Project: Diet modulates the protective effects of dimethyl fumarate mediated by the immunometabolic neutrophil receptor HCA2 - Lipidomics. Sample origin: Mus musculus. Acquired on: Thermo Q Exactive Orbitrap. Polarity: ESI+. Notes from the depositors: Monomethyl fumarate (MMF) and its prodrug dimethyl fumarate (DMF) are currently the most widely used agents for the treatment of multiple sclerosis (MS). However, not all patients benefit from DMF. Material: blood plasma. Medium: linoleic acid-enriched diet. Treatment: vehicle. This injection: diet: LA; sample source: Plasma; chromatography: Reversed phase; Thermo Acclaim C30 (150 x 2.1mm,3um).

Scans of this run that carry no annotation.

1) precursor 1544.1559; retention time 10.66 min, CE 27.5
| M/Z | Rel. Int. |
| :-: | :-: |
| 125.000 | 3 |
| 146.982 | 23 |
| 184.074 | 100 |
| 198.089 | 5 |
| 577.520 | 7 |
| 578.522 | 6 |
| 579.534 | 2 |
| 599.503 | 19 |
| 600.507 | 14 |
| 601.509 | 5 |
| 723.498 | 9 |
| 724.499 | 10 |
| 725.503 | 4 |
| 782.568 | 11 |
| 783.574 | 11 |
| 784.581 | 6 |

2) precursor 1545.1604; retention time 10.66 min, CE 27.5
| M/Z | Rel. Int. |
| :-: | :-: |
| 125.000 | 3 |
| 146.982 | 7 |
| 184.074 | 100 |
| 185.078 | 3 |
| 198.090 | 3 |
| 577.522 | 2 |
| 599.504 | 6 |
| 600.504 | 4 |
| 723.495 | 3 |
| 724.503 | 3 |
| 760.586 | 2 |
| 782.568 | 3 |
| 783.568 | 2 |

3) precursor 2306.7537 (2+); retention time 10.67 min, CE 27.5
| M/Z | Rel. Int. |
| :-: | :-: |
| 577.522 | 8 |
| 599.502 | 20 |
| 600.504 | 13 |
| 723.496 | 23 |
| 724.500 | 14 |
| 725.504 | 6 |
| 760.587 | 100 |
| 761.591 | 29 |
| 774.602 | 7 |
| 782.570 | 44 |
| 783.572 | 34 |
| 784.575 | 13 |
| 786.603 | 49 |
| 787.614 | 12 |
| 1520.180 | 14 |
| 1521.176 | 10 |
| 1546.172 | 20 |
| 1547.180 | 12 |

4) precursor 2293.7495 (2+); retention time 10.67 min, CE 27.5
| M/Z | Rel. Int. |
| :-: | :-: |
| 599.501 | 16 |
| 600.507 | 9 |
| 723.498 | 12 |
| 724.498 | 8 |
| 760.587 | 100 |
| 761.591 | 33 |
| 762.596 | 6 |
| 774.602 | 6 |
| 782.568 | 31 |
| 783.575 | 26 |
| 784.576 | 7 |
| 786.599 | 19 |
| 787.609 | 6 |
| 1520.175 | 24 |
| 1521.183 | 14 |
| 1543.148 | 6 |
| 1546.177 | 9 |
| 1547.194 | 6 |

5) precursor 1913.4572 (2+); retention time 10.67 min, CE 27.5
| M/Z | Rel. Int. |
| :-: | :-: |
| 577.524 | 7 |
| 578.528 | 4 |
| 599.504 | 22 |
| 600.509 | 13 |
| 723.496 | 19 |
| 724.499 | 13 |
| 760.588 | 100 |
| 761.589 | 30 |
| 762.598 | 7 |
| 774.608 | 7 |
| 782.570 | 37 |
| 783.573 | 27 |
| 784.573 | 12 |
| 786.600 | 18 |
| 1520.159 | 18 |
| 1521.176 | 12 |
| 1546.172 | 11 |
| 1547.199 | 5 |

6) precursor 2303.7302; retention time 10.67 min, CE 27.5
| M/Z | Rel. Int. |
| :-: | :-: |
| 184.074 | 61 |
| 185.077 | 3 |
| 198.090 | 18 |
| 467.256 | 5 |
| 577.522 | 30 |
| 578.523 | 14 |
| 599.503 | 99 |
| 600.506 | 40 |
| 601.512 | 7 |
| 723.495 | 77 |
| 724.500 | 35 |
| 725.503 | 6 |
| 760.594 | 5 |
| 774.596 | 3 |
| 775.613 | 4 |
| 782.570 | 100 |
| 783.573 | 43 |
| 784.578 | 6 |

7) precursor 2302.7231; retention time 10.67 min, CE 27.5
| M/Z | Rel. Int. |
| :-: | :-: |
| 184.074 | 41 |
| 185.076 | 3 |
| 198.090 | 13 |
| 467.255 | 4 |
| 504.349 | 2 |
| 507.371 | 3 |
| 520.099 | 2 |
| 577.520 | 27 |
| 578.529 | 5 |
| 599.406 | 4 |
| 599.503 | 100 |
| 600.507 | 22 |
| 723.495 | 73 |
| 724.499 | 19 |
| 760.589 | 5 |
| 774.607 | 3 |
| 782.570 | 95 |
| 783.573 | 28 |

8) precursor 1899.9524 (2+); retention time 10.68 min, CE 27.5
| M/Z | Rel. Int. |
| :-: | :-: |
| 328.554 | 3 |
| 532.432 | 4 |
| 591.245 | 3 |
| 760.588 | 100 |
| 761.591 | 24 |
| 774.611 | 8 |
| 889.785 | 4 |
| 1520.165 | 29 |
| 1521.168 | 14 |
| 3237.448 | 5 |

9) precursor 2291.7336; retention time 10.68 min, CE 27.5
| M/Z | Rel. Int. |
| :-: | :-: |
| 184.074 | 100 |
| 185.077 | 4 |
| 198.089 | 7 |
| 306.952 | 2 |
| 577.521 | 10 |
| 599.503 | 19 |
| 600.508 | 7 |
| 697.704 | 2 |
| 723.496 | 21 |
| 724.506 | 3 |
| 760.588 | 9 |
| 761.585 | 4 |
| 774.594 | 3 |
| 782.569 | 33 |
| 783.575 | 8 |
| 871.078 | 3 |

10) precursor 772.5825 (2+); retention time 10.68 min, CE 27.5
| M/Z | Rel. Int. |
| :-: | :-: |
| 184.074 | 100 |

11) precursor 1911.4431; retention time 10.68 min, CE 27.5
| M/Z | Rel. Int. |
| :-: | :-: |
| 146.982 | 11 |
| 171.845 | 2 |
| 184.074 | 100 |
| 185.077 | 2 |
| 198.089 | 7 |
| 444.178 | 3 |
| 461.026 | 2 |
| 577.523 | 8 |
| 599.503 | 28 |
| 600.513 | 4 |
| 721.270 | 3 |
| 723.493 | 17 |
| 724.497 | 3 |
| 760.591 | 9 |
| 782.571 | 22 |
| 783.570 | 4 |
| 876.396 | 3 |
| 1407.808 | 3 |

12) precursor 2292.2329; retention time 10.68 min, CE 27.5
| M/Z | Rel. Int. |
| :-: | :-: |
| 184.074 | 100 |
| 185.077 | 4 |
| 198.089 | 5 |
| 353.198 | 2 |
| 577.524 | 7 |
| 599.504 | 17 |
| 600.510 | 6 |
| 601.509 | 2 |
| 723.490 | 18 |
| 724.500 | 6 |
| 760.592 | 7 |
| 761.590 | 2 |
| 782.569 | 26 |
| 783.574 | 12 |
| 1283.896 | 3 |
| 1336.597 | 2 |
| 1971.985 | 3 |

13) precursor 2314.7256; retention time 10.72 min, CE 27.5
| M/Z | Rel. Int. |
| :-: | :-: |
| 184.074 | 100 |
| 198.090 | 6 |
| 346.545 | 7 |
| 437.969 | 8 |
| 582.438 | 8 |
| 599.509 | 17 |
| 736.214 | 9 |
| 782.573 | 22 |
| 1541.012 | 10 |

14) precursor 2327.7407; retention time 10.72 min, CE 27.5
| M/Z | Rel. Int. |
| :-: | :-: |
| 184.074 | 100 |
| 185.078 | 7 |
| 198.089 | 21 |
| 240.322 | 5 |
| 504.346 | 8 |
| 577.522 | 38 |
| 599.502 | 85 |
| 600.512 | 15 |
| 625.521 | 23 |
| 649.516 | 12 |
| 723.495 | 56 |
| 724.499 | 8 |
| 749.509 | 14 |
| 782.569 | 87 |
| 783.577 | 18 |
| 808.590 | 21 |
| 832.581 | 8 |

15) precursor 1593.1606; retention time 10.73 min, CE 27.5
| M/Z | Rel. Int. |
| :-: | :-: |
| 146.982 | 69 |
| 184.074 | 34 |
| 198.089 | 9 |
| 467.253 | 7 |
| 577.519 | 20 |
| 578.525 | 10 |
| 599.504 | 60 |
| 600.507 | 18 |
| 649.520 | 100 |
| 650.523 | 51 |
| 723.500 | 26 |
| 724.498 | 16 |
| 773.512 | 32 |
| 774.515 | 19 |
| 782.570 | 32 |
| 783.576 | 20 |
| 832.593 | 23 |
| 833.592 | 15 |

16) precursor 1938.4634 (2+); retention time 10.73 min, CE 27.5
| M/Z | Rel. Int. |
| :-: | :-: |
| 577.523 | 20 |
| 599.503 | 54 |
| 600.507 | 28 |
| 603.539 | 11 |
| 625.520 | 26 |
| 723.495 | 46 |
| 724.495 | 40 |
| 749.510 | 22 |
| 760.587 | 95 |
| 761.592 | 38 |
| 782.569 | 100 |
| 783.570 | 60 |
| 784.577 | 25 |
| 786.613 | 31 |
| 787.610 | 17 |
| 808.584 | 40 |
| 809.594 | 14 |
| 810.604 | 35 |

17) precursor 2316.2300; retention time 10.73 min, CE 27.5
| M/Z | Rel. Int. |
| :-: | :-: |
| 184.074 | 100 |
| 198.090 | 9 |
| 413.047 | 6 |
| 425.140 | 6 |
| 577.527 | 23 |
| 599.503 | 71 |
| 600.512 | 23 |
| 625.519 | 13 |
| 686.323 | 8 |
| 723.493 | 46 |
| 724.506 | 17 |
| 749.516 | 10 |
| 782.566 | 65 |
| 783.568 | 29 |
| 808.591 | 16 |
| 874.649 | 8 |
| 900.197 | 7 |
| 1837.950 | 9 |

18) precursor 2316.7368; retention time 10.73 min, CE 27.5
| M/Z | Rel. Int. |
| :-: | :-: |
| 184.074 | 100 |
| 194.740 | 5 |
| 198.089 | 13 |
| 250.642 | 5 |
| 313.471 | 6 |
| 326.035 | 6 |
| 363.589 | 5 |
| 577.527 | 20 |
| 599.502 | 70 |
| 600.508 | 18 |
| 625.519 | 10 |
| 723.493 | 54 |
| 724.501 | 23 |
| 749.516 | 8 |
| 760.591 | 8 |
| 782.569 | 70 |
| 783.573 | 28 |
| 784.584 | 7 |

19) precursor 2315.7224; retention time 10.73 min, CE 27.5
| M/Z | Rel. Int. |
| :-: | :-: |
| 184.074 | 100 |
| 198.090 | 18 |
| 507.326 | 14 |
| 507.699 | 8 |
| 577.522 | 12 |
| 583.975 | 8 |
| 585.747 | 8 |
| 599.505 | 58 |
| 600.508 | 11 |
| 602.487 | 9 |
| 723.495 | 41 |
| 724.490 | 12 |
| 782.574 | 43 |
| 783.568 | 15 |
| 816.170 | 9 |
| 1334.837 | 13 |
| 1357.616 | 10 |
| 1968.438 | 12 |

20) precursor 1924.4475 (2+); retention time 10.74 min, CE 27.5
| M/Z | Rel. Int. |
| :-: | :-: |
| 599.505 | 42 |
| 600.510 | 18 |
| 630.839 | 11 |
| 723.497 | 43 |
| 724.502 | 16 |
| 760.591 | 19 |
| 782.567 | 100 |
| 783.576 | 29 |
| 794.766 | 12 |
| 808.583 | 14 |
| 1256.080 | 14 |
| 1543.191 | 15 |
| 1654.697 | 15 |
| 3216.992 | 17 |
| 3379.431 | 16 |

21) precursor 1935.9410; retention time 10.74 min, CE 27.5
| M/Z | Rel. Int. |
| :-: | :-: |
| 146.982 | 72 |
| 184.074 | 100 |
| 198.089 | 27 |
| 268.162 | 11 |
| 311.535 | 12 |
| 346.829 | 15 |
| 372.599 | 11 |
| 396.956 | 13 |
| 577.522 | 40 |
| 599.499 | 93 |
| 600.506 | 21 |
| 604.907 | 14 |
| 625.521 | 26 |
| 723.496 | 60 |
| 724.498 | 25 |
| 760.599 | 18 |
| 782.565 | 66 |
| 808.587 | 22 |

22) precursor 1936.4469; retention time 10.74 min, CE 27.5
| M/Z | Rel. Int. |
| :-: | :-: |
| 146.982 | 42 |
| 184.074 | 100 |
| 198.090 | 13 |
| 227.269 | 5 |
| 270.751 | 5 |
| 439.308 | 6 |
| 457.855 | 5 |
| 577.523 | 17 |
| 599.504 | 58 |
| 600.508 | 25 |
| 625.522 | 13 |
| 723.497 | 37 |
| 724.497 | 12 |
| 782.567 | 42 |
| 783.579 | 22 |
| 1916.892 | 8 |

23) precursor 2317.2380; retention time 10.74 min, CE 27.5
| M/Z | Rel. Int. |
| :-: | :-: |
| 184.074 | 100 |
| 198.090 | 11 |
| 447.883 | 6 |
| 599.503 | 34 |
| 600.504 | 13 |
| 605.279 | 7 |
| 625.519 | 9 |
| 723.499 | 27 |
| 724.503 | 11 |
| 749.510 | 8 |
| 782.569 | 34 |
| 783.571 | 32 |
| 1215.148 | 10 |
| 1645.805 | 9 |

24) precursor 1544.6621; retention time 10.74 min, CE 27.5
| M/Z | Rel. Int. |
| :-: | :-: |
| 124.999 | 2 |
| 146.982 | 9 |
| 184.074 | 100 |
| 185.076 | 2 |
| 577.524 | 3 |
| 578.526 | 2 |
| 599.500 | 6 |
| 600.507 | 6 |
| 723.497 | 3 |
| 724.496 | 4 |
| 782.573 | 2 |
| 783.573 | 3 |

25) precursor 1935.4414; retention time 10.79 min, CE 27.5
| M/Z | Rel. Int. |
| :-: | :-: |
| 147.372 | 33 |
| 158.041 | 29 |
| 159.558 | 35 |
| 175.838 | 37 |
| 182.157 | 42 |
| 184.074 | 100 |
| 294.654 | 55 |
| 297.518 | 44 |
| 1091.162 | 77 |
| 1304.268 | 63 |

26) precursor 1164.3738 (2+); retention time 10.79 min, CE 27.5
| M/Z | Rel. Int. |
| :-: | :-: |
| 184.073 | 100 |
| 205.279 | 53 |
| 236.993 | 50 |
| 369.674 | 69 |

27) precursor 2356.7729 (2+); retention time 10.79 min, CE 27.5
| M/Z | Rel. Int. |
| :-: | :-: |
| 579.517 | 12 |
| 760.589 | 100 |
| 761.593 | 29 |
| 782.575 | 26 |
| 783.571 | 28 |
| 786.603 | 35 |
| 787.611 | 17 |
| 808.586 | 21 |
| 810.604 | 81 |
| 811.603 | 16 |
| 1546.176 | 14 |
| 1570.209 | 25 |
| 2103.433 | 15 |
| 2180.538 | 15 |
| 2419.023 | 17 |

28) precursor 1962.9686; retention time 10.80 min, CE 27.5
| M/Z | Rel. Int. |
| :-: | :-: |
| 146.982 | 5 |
| 184.074 | 100 |
| 185.077 | 3 |
| 198.090 | 4 |
| 599.499 | 3 |
| 600.505 | 4 |
| 603.628 | 3 |
| 609.998 | 3 |
| 649.520 | 6 |
| 650.522 | 4 |
| 687.215 | 3 |
| 704.165 | 3 |
| 723.501 | 4 |
| 760.585 | 3 |
| 777.956 | 3 |
| 782.569 | 5 |
| 800.473 | 3 |
| 832.596 | 4 |

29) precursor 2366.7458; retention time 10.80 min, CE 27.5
| M/Z | Rel. Int. |
| :-: | :-: |
| 184.074 | 100 |
| 198.090 | 10 |
| 243.392 | 5 |
| 335.487 | 6 |
| 589.409 | 6 |
| 599.505 | 25 |
| 649.518 | 25 |
| 650.528 | 10 |
| 723.497 | 11 |
| 749.513 | 13 |
| 773.516 | 17 |
| 782.570 | 22 |
| 783.579 | 8 |
| 808.581 | 10 |
| 832.576 | 10 |
| 1014.230 | 8 |
| 1503.812 | 9 |
| 1710.153 | 10 |

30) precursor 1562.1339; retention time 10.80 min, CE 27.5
| M/Z | Rel. Int. |
| :-: | :-: |
| 123.452 | 2 |
| 125.000 | 4 |
| 146.960 | 3 |
| 173.676 | 3 |
| 184.074 | 100 |
| 189.204 | 3 |
| 190.111 | 3 |
| 260.167 | 3 |
| 326.826 | 4 |
| 377.204 | 4 |
| 584.231 | 4 |
| 1191.402 | 5 |

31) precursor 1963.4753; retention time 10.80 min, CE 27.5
| M/Z | Rel. Int. |
| :-: | :-: |
| 146.982 | 3 |
| 184.074 | 100 |
| 185.078 | 2 |
| 649.523 | 3 |
| 760.586 | 3 |
| 782.565 | 3 |
| 808.591 | 3 |
| 1107.692 | 2 |
| 1162.038 | 2 |

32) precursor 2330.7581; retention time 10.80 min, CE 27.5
| M/Z | Rel. Int. |
| :-: | :-: |
| 184.074 | 100 |
| 185.078 | 3 |
| 237.014 | 3 |
| 268.001 | 4 |
| 388.796 | 4 |
| 495.876 | 4 |
| 760.584 | 5 |
| 1174.610 | 6 |

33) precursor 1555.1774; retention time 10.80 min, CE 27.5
| M/Z | Rel. Int. |
| :-: | :-: |
| 121.563 | 2 |
| 147.512 | 2 |
| 184.074 | 100 |
| 185.078 | 5 |
| 261.018 | 3 |
| 1310.642 | 4 |

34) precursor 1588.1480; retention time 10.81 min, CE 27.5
| M/Z | Rel. Int. |
| :-: | :-: |
| 125.000 | 4 |
| 184.074 | 100 |
| 185.077 | 7 |
| 262.689 | 4 |
| 412.442 | 5 |
| 522.482 | 5 |
| 522.684 | 5 |
| 867.845 | 5 |
| 918.327 | 5 |
| 1083.377 | 6 |

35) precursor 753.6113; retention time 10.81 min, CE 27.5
| M/Z | Rel. Int. |
| :-: | :-: |
| 86.097 | 4 |
| 91.950 | 14 |
| 125.001 | 2 |
| 184.074 | 100 |
| 676.573 | 2 |

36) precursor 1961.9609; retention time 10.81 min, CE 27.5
| M/Z | Rel. Int. |
| :-: | :-: |
| 138.727 | 6 |
| 139.299 | 6 |
| 151.785 | 6 |
| 153.459 | 7 |
| 184.074 | 100 |
| 198.089 | 7 |
| 203.908 | 8 |
| 227.384 | 7 |
| 268.044 | 9 |
| 331.701 | 9 |
| 393.230 | 9 |
| 425.131 | 10 |
| 599.505 | 19 |
| 625.519 | 12 |
| 649.520 | 16 |
| 988.120 | 12 |

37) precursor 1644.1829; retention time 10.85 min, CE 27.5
| M/Z | Rel. Int. |
| :-: | :-: |
| 146.982 | 40 |
| 184.074 | 79 |
| 198.089 | 9 |
| 341.307 | 6 |
| 342.309 | 5 |
| 489.242 | 4 |
| 627.540 | 7 |
| 628.542 | 9 |
| 649.518 | 100 |
| 650.522 | 89 |
| 651.527 | 30 |
| 773.510 | 32 |
| 774.515 | 36 |
| 775.519 | 14 |
| 832.582 | 18 |
| 833.593 | 23 |
| 834.586 | 11 |
| 870.047 | 3 |

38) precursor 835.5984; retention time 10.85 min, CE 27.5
| M/Z | Rel. Int. |
| :-: | :-: |
| 86.097 | 6 |
| 91.951 | 3 |
| 146.982 | 4 |
| 184.074 | 100 |
| 185.078 | 11 |
| 652.531 | 4 |

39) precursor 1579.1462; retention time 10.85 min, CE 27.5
| M/Z | Rel. Int. |
| :-: | :-: |
| 125.000 | 3 |
| 184.074 | 100 |
| 185.077 | 4 |
| 310.435 | 2 |
| 705.900 | 3 |
| 773.797 | 2 |
| 793.185 | 3 |
| 966.748 | 2 |

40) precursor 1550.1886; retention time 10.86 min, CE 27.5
| M/Z | Rel. Int. |
| :-: | :-: |
| 113.075 | 3 |
| 121.949 | 4 |
| 125.000 | 5 |
| 162.035 | 3 |
| 184.074 | 100 |
| 185.077 | 22 |
| 186.078 | 10 |
| 187.812 | 4 |
| 236.424 | 5 |
| 325.303 | 4 |
| 500.822 | 6 |
| 595.865 | 6 |
| 604.434 | 6 |
| 629.641 | 6 |
| 871.612 | 6 |
| 924.086 | 6 |
| 969.491 | 6 |

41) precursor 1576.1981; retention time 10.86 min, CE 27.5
| M/Z | Rel. Int. |
| :-: | :-: |
| 131.729 | 4 |
| 184.074 | 100 |
| 185.077 | 19 |
| 186.078 | 10 |
| 305.513 | 4 |
| 385.784 | 5 |
| 483.284 | 6 |
| 639.464 | 5 |
| 697.792 | 5 |

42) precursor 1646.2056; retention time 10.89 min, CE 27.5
| M/Z | Rel. Int. |
| :-: | :-: |
| 125.000 | 3 |
| 184.074 | 100 |
| 650.528 | 3 |
| 651.525 | 3 |
| 810.602 | 3 |
| 836.621 | 2 |

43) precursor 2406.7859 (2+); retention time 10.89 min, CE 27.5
| M/Z | Rel. Int. |
| :-: | :-: |
| 625.524 | 12 |
| 649.516 | 37 |
| 650.523 | 29 |
| 651.527 | 11 |
| 750.508 | 12 |
| 760.586 | 16 |
| 773.506 | 27 |
| 774.519 | 18 |
| 786.605 | 19 |
| 808.586 | 18 |
| 809.593 | 15 |
| 810.603 | 100 |
| 811.610 | 35 |
| 832.588 | 50 |
| 833.588 | 28 |
| 834.587 | 12 |
| 1620.194 | 17 |
| 1621.198 | 10 |

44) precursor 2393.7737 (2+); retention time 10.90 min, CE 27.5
| M/Z | Rel. Int. |
| :-: | :-: |
| 599.505 | 21 |
| 600.511 | 19 |
| 649.525 | 65 |
| 650.524 | 36 |
| 723.496 | 19 |
| 749.502 | 26 |
| 760.587 | 22 |
| 773.516 | 39 |
| 774.508 | 21 |
| 782.570 | 40 |
| 783.574 | 24 |
| 808.590 | 33 |
| 810.604 | 100 |
| 832.586 | 72 |
| 833.589 | 49 |
| 834.604 | 24 |
| 1621.196 | 18 |
| 3034.975 | 18 |

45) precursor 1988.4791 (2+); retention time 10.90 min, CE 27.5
| M/Z | Rel. Int. |
| :-: | :-: |
| 599.506 | 31 |
| 600.502 | 18 |
| 625.520 | 17 |
| 649.519 | 52 |
| 650.528 | 29 |
| 723.506 | 24 |
| 760.587 | 34 |
| 773.517 | 37 |
| 774.511 | 21 |
| 782.572 | 27 |
| 786.607 | 32 |
| 808.584 | 26 |
| 810.605 | 100 |
| 811.612 | 35 |
| 832.586 | 78 |
| 833.594 | 36 |
| 1621.174 | 18 |
| 3813.948 | 23 |

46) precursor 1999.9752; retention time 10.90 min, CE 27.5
| M/Z | Rel. Int. |
| :-: | :-: |
| 146.982 | 10 |
| 184.074 | 100 |
| 185.077 | 3 |
| 198.089 | 6 |
| 599.506 | 6 |
| 625.518 | 6 |
| 649.519 | 28 |
| 650.524 | 13 |
| 651.528 | 3 |
| 723.496 | 3 |
| 749.513 | 6 |
| 773.506 | 9 |
| 774.520 | 3 |
| 782.560 | 6 |
| 808.584 | 5 |
| 810.607 | 6 |
| 832.584 | 9 |
| 833.590 | 5 |

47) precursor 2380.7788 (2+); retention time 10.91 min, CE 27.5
| M/Z | Rel. Int. |
| :-: | :-: |
| 599.504 | 19 |
| 625.519 | 21 |
| 649.525 | 37 |
| 650.520 | 14 |
| 723.496 | 19 |
| 749.511 | 15 |
| 760.586 | 31 |
| 773.512 | 27 |
| 774.514 | 15 |
| 782.569 | 29 |
| 783.574 | 15 |
| 808.579 | 20 |
| 810.598 | 100 |
| 811.612 | 29 |
| 832.592 | 33 |
| 833.588 | 27 |
| 1184.914 | 13 |
| 1570.181 | 19 |

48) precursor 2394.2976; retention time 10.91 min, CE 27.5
| M/Z | Rel. Int. |
| :-: | :-: |
| 184.074 | 100 |
| 184.098 | 2 |
| 185.077 | 5 |
| 198.089 | 5 |
| 649.519 | 7 |
| 650.523 | 5 |
| 724.509 | 3 |
| 773.516 | 5 |
| 774.519 | 3 |
| 786.603 | 2 |
| 808.600 | 3 |
| 810.605 | 5 |
| 811.605 | 3 |
| 832.586 | 5 |
| 833.593 | 4 |
| 1055.722 | 2 |
| 1566.016 | 3 |
| 1971.279 | 2 |

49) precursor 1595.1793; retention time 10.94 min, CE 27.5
| M/Z | Rel. Int. |
| :-: | :-: |
| 125.000 | 2 |
| 146.982 | 9 |
| 184.074 | 100 |
| 185.077 | 3 |
| 198.089 | 2 |
| 599.504 | 3 |
| 600.511 | 3 |
| 625.523 | 3 |
| 649.520 | 7 |
| 650.523 | 3 |
| 651.530 | 2 |

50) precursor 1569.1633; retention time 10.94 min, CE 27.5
| M/Z | Rel. Int. |
| :-: | :-: |
| 125.000 | 2 |
| 146.982 | 7 |
| 184.074 | 100 |
| 185.077 | 3 |
| 599.506 | 3 |
| 600.511 | 2 |
| 626.522 | 3 |
| 1045.571 | 2 |

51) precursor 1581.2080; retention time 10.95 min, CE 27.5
| M/Z | Rel. Int. |
| :-: | :-: |
| 125.000 | 4 |
| 146.982 | 6 |
| 184.074 | 100 |
| 185.077 | 3 |
| 213.484 | 2 |
| 293.719 | 2 |
| 333.410 | 2 |
| 377.464 | 3 |
| 507.317 | 3 |
| 507.382 | 4 |
| 599.504 | 4 |
| 600.503 | 3 |
| 649.523 | 5 |
| 806.807 | 3 |
| 1129.240 | 3 |
| 1325.814 | 3 |

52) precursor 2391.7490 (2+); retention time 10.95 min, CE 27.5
| M/Z | Rel. Int. |
| :-: | :-: |
| 599.505 | 26 |
| 625.518 | 28 |
| 649.519 | 100 |
| 650.525 | 35 |
| 723.500 | 28 |
| 724.493 | 21 |
| 749.512 | 18 |
| 773.511 | 59 |
| 774.518 | 17 |
| 782.569 | 66 |
| 783.567 | 16 |
| 808.587 | 34 |
| 810.606 | 21 |
| 832.589 | 89 |
| 833.592 | 29 |
| 3320.916 | 16 |
| 3339.694 | 16 |
| 4127.648 | 18 |

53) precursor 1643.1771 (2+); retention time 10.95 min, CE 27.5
| M/Z | Rel. Int. |
| :-: | :-: |
| 341.307 | 3 |
| 489.238 | 3 |
| 627.535 | 6 |
| 628.538 | 3 |
| 649.519 | 100 |
| 650.522 | 45 |
| 773.511 | 51 |
| 774.514 | 31 |
| 832.585 | 60 |
| 833.588 | 37 |

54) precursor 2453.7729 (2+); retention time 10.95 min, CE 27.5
| M/Z | Rel. Int. |
| :-: | :-: |
| 341.306 | 3 |
| 489.238 | 2 |
| 627.535 | 6 |
| 628.539 | 3 |
| 649.519 | 86 |
| 650.523 | 39 |
| 650.630 | 2 |
| 651.527 | 7 |
| 773.511 | 69 |
| 774.514 | 26 |
| 775.524 | 5 |
| 808.584 | 2 |
| 824.624 | 3 |
| 832.585 | 100 |
| 833.587 | 43 |
| 834.593 | 10 |
| 1642.198 | 6 |
| 1643.182 | 7 |

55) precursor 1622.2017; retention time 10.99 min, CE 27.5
| M/Z | Rel. Int. |
| :-: | :-: |
| 125.000 | 3 |
| 184.074 | 100 |
| 185.077 | 6 |

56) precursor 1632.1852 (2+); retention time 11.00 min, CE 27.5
| M/Z | Rel. Int. |
| :-: | :-: |
| 526.333 | 12 |
| 603.541 | 13 |
| 625.522 | 26 |
| 626.523 | 16 |
| 649.518 | 100 |
| 650.520 | 53 |
| 651.534 | 21 |
| 652.539 | 13 |
| 749.513 | 24 |
| 773.507 | 53 |
| 774.513 | 35 |
| 775.519 | 15 |
| 808.589 | 28 |
| 809.588 | 16 |
| 810.603 | 17 |
| 832.583 | 73 |
| 833.586 | 52 |
| 834.600 | 21 |

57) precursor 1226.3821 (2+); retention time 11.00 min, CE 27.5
| M/Z | Rel. Int. |
| :-: | :-: |
| 184.074 | 13 |
| 603.537 | 10 |
| 625.518 | 42 |
| 626.527 | 20 |
| 627.536 | 12 |
| 649.519 | 100 |
| 650.519 | 47 |
| 651.533 | 18 |
| 749.517 | 25 |
| 750.521 | 10 |
| 773.507 | 53 |
| 774.513 | 24 |
| 775.523 | 8 |
| 808.584 | 28 |
| 809.594 | 19 |
| 832.586 | 39 |
| 833.596 | 30 |
| 834.606 | 11 |

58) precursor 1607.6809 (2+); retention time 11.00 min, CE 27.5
| M/Z | Rel. Int. |
| :-: | :-: |
| 577.522 | 65 |
| 603.536 | 23 |
| 625.519 | 77 |
| 626.521 | 43 |
| 649.521 | 88 |
| 650.524 | 33 |
| 651.530 | 19 |
| 749.508 | 67 |
| 750.517 | 35 |
| 773.511 | 45 |
| 774.519 | 22 |
| 786.607 | 20 |
| 808.585 | 100 |
| 809.587 | 55 |
| 810.603 | 34 |
| 832.589 | 60 |
| 833.590 | 32 |
| 834.600 | 19 |

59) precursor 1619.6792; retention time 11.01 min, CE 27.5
| M/Z | Rel. Int. |
| :-: | :-: |
| 125.000 | 3 |
| 146.982 | 16 |
| 184.074 | 100 |
| 198.089 | 4 |
| 603.540 | 4 |
| 625.518 | 12 |
| 626.522 | 7 |
| 649.518 | 18 |
| 650.522 | 13 |
| 749.511 | 5 |
| 750.517 | 4 |
| 773.508 | 8 |
| 774.519 | 3 |
| 808.589 | 4 |
| 809.600 | 5 |
| 810.596 | 5 |
| 832.586 | 4 |
| 833.596 | 5 |

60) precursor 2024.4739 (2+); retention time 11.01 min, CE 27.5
| M/Z | Rel. Int. |
| :-: | :-: |
| 603.536 | 8 |
| 625.520 | 45 |
| 626.527 | 15 |
| 649.519 | 100 |
| 650.524 | 30 |
| 651.535 | 12 |
| 749.514 | 43 |
| 750.511 | 8 |
| 773.512 | 59 |
| 774.515 | 32 |
| 808.582 | 54 |
| 809.589 | 19 |
| 824.629 | 7 |
| 832.587 | 79 |
| 833.588 | 32 |
| 834.603 | 13 |
| 1284.178 | 8 |
| 1643.215 | 8 |

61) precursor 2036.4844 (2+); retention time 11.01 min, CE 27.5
| M/Z | Rel. Int. |
| :-: | :-: |
| 469.312 | 11 |
| 507.466 | 22 |
| 625.529 | 21 |
| 626.526 | 13 |
| 649.522 | 100 |
| 650.521 | 31 |
| 749.515 | 25 |
| 750.507 | 13 |
| 773.518 | 57 |
| 774.520 | 29 |
| 808.584 | 32 |
| 809.581 | 21 |
| 832.584 | 86 |
| 833.587 | 38 |
| 2942.912 | 15 |

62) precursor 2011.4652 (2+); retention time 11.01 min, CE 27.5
| M/Z | Rel. Int. |
| :-: | :-: |
| 312.967 | 9 |
| 603.541 | 9 |
| 625.516 | 62 |
| 649.518 | 72 |
| 650.523 | 30 |
| 723.502 | 11 |
| 749.514 | 45 |
| 750.519 | 15 |
| 773.512 | 49 |
| 774.518 | 14 |
| 782.576 | 14 |
| 801.919 | 10 |
| 808.586 | 100 |
| 809.595 | 22 |
| 832.586 | 68 |
| 833.590 | 19 |
| 1353.098 | 10 |
| 4000.040 | 12 |

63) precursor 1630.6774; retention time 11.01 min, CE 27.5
| M/Z | Rel. Int. |
| :-: | :-: |
| 125.251 | 6 |
| 146.982 | 13 |
| 154.241 | 6 |
| 154.412 | 6 |
| 184.074 | 100 |
| 282.469 | 8 |
| 544.203 | 10 |
| 623.296 | 14 |
| 648.040 | 10 |
| 649.523 | 37 |
| 650.526 | 15 |
| 706.493 | 10 |
| 773.510 | 19 |
| 832.121 | 11 |
| 832.586 | 17 |
| 1056.894 | 14 |
| 1400.065 | 13 |
| 1414.114 | 12 |

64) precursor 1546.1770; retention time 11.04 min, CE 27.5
| M/Z | Rel. Int. |
| :-: | :-: |
| 125.000 | 3 |
| 184.074 | 100 |
| 760.585 | 2 |
| 786.602 | 3 |

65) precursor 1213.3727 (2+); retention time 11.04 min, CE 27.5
| M/Z | Rel. Int. |
| :-: | :-: |
| 167.609 | 27 |
| 168.304 | 30 |
| 184.074 | 32 |
| 184.680 | 22 |
| 210.636 | 35 |
| 244.637 | 31 |
| 276.667 | 34 |
| 328.669 | 30 |
| 358.297 | 39 |
| 381.031 | 36 |
| 625.519 | 86 |
| 649.523 | 46 |
| 808.585 | 100 |
| 2308.442 | 47 |
| 2318.611 | 53 |

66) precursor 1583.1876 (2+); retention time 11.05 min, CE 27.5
| M/Z | Rel. Int. |
| :-: | :-: |
| 502.330 | 22 |
| 503.339 | 5 |
| 506.364 | 9 |
| 603.538 | 23 |
| 604.542 | 7 |
| 625.519 | 87 |
| 626.522 | 34 |
| 627.533 | 5 |
| 749.511 | 66 |
| 750.516 | 26 |
| 786.603 | 50 |
| 787.604 | 29 |
| 788.615 | 5 |
| 808.584 | 100 |
| 809.586 | 51 |
| 810.591 | 10 |
| 1190.895 | 6 |
| 1572.175 | 7 |

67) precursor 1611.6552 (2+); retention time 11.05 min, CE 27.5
| M/Z | Rel. Int. |
| :-: | :-: |
| 257.978 | 65 |
| 268.571 | 64 |
| 337.491 | 59 |
| 344.716 | 67 |
| 531.242 | 72 |
| 535.001 | 73 |
| 890.006 | 87 |
| 933.534 | 80 |
| 1150.068 | 91 |
| 1423.201 | 100 |
| 1456.027 | 93 |
| 2736.059 | 97 |

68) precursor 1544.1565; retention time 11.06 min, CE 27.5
| M/Z | Rel. Int. |
| :-: | :-: |
| 150.860 | 3 |
| 176.384 | 3 |
| 184.074 | 100 |
| 184.337 | 4 |
| 224.140 | 3 |
| 253.738 | 3 |
| 309.211 | 5 |
| 479.932 | 5 |
| 831.486 | 5 |

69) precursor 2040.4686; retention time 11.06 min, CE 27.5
| M/Z | Rel. Int. |
| :-: | :-: |
| 146.982 | 9 |
| 184.048 | 5 |
| 184.074 | 100 |
| 192.300 | 5 |
| 391.219 | 5 |
| 406.712 | 5 |
| 463.339 | 6 |
| 537.026 | 5 |
| 554.313 | 6 |
| 581.978 | 6 |
| 603.545 | 7 |
| 625.519 | 19 |
| 626.528 | 8 |
| 749.515 | 11 |
| 808.589 | 15 |
| 809.593 | 8 |
| 817.624 | 7 |
| 1701.900 | 8 |

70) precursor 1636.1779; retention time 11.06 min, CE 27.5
| M/Z | Rel. Int. |
| :-: | :-: |
| 138.431 | 3 |
| 146.982 | 10 |
| 147.800 | 4 |
| 168.474 | 4 |
| 179.065 | 4 |
| 184.074 | 100 |
| 185.077 | 7 |
| 199.469 | 5 |
| 216.894 | 4 |
| 220.529 | 5 |
| 325.353 | 5 |
| 524.436 | 6 |
| 589.192 | 5 |
| 625.523 | 10 |
| 659.666 | 5 |
| 750.517 | 8 |
| 789.142 | 6 |
| 1206.442 | 6 |

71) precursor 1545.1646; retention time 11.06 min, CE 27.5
| M/Z | Rel. Int. |
| :-: | :-: |
| 125.000 | 2 |
| 179.397 | 2 |
| 184.074 | 100 |
| 185.077 | 3 |
| 268.934 | 3 |
| 460.886 | 3 |
| 654.918 | 4 |
| 957.602 | 3 |
| 1080.012 | 3 |
| 1246.625 | 4 |

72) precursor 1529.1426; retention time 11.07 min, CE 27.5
| M/Z | Rel. Int. |
| :-: | :-: |
| 112.520 | 7 |
| 163.045 | 7 |
| 166.180 | 8 |
| 183.186 | 9 |
| 184.074 | 100 |
| 237.872 | 7 |
| 662.165 | 10 |
| 981.083 | 10 |

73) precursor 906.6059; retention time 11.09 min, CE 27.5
| M/Z | Rel. Int. |
| :-: | :-: |
| 91.947 | 25 |
| 91.953 | 100 |
| 267.035 | 12 |
| 347.830 | 13 |
| 373.356 | 11 |
| 408.122 | 11 |
| 494.736 | 12 |
| 507.382 | 16 |
| 507.500 | 11 |
| 711.708 | 11 |

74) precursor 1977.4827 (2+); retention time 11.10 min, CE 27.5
| M/Z | Rel. Int. |
| :-: | :-: |
| 603.538 | 12 |
| 604.542 | 5 |
| 625.518 | 58 |
| 626.523 | 23 |
| 749.511 | 54 |
| 750.515 | 24 |
| 786.603 | 55 |
| 787.606 | 19 |
| 800.618 | 5 |
| 808.585 | 100 |
| 809.588 | 43 |
| 810.598 | 11 |
| 1572.219 | 6 |
| 1573.221 | 7 |
| 1584.188 | 4 |
| 1594.185 | 7 |
| 1595.185 | 9 |
| 1596.186 | 5 |
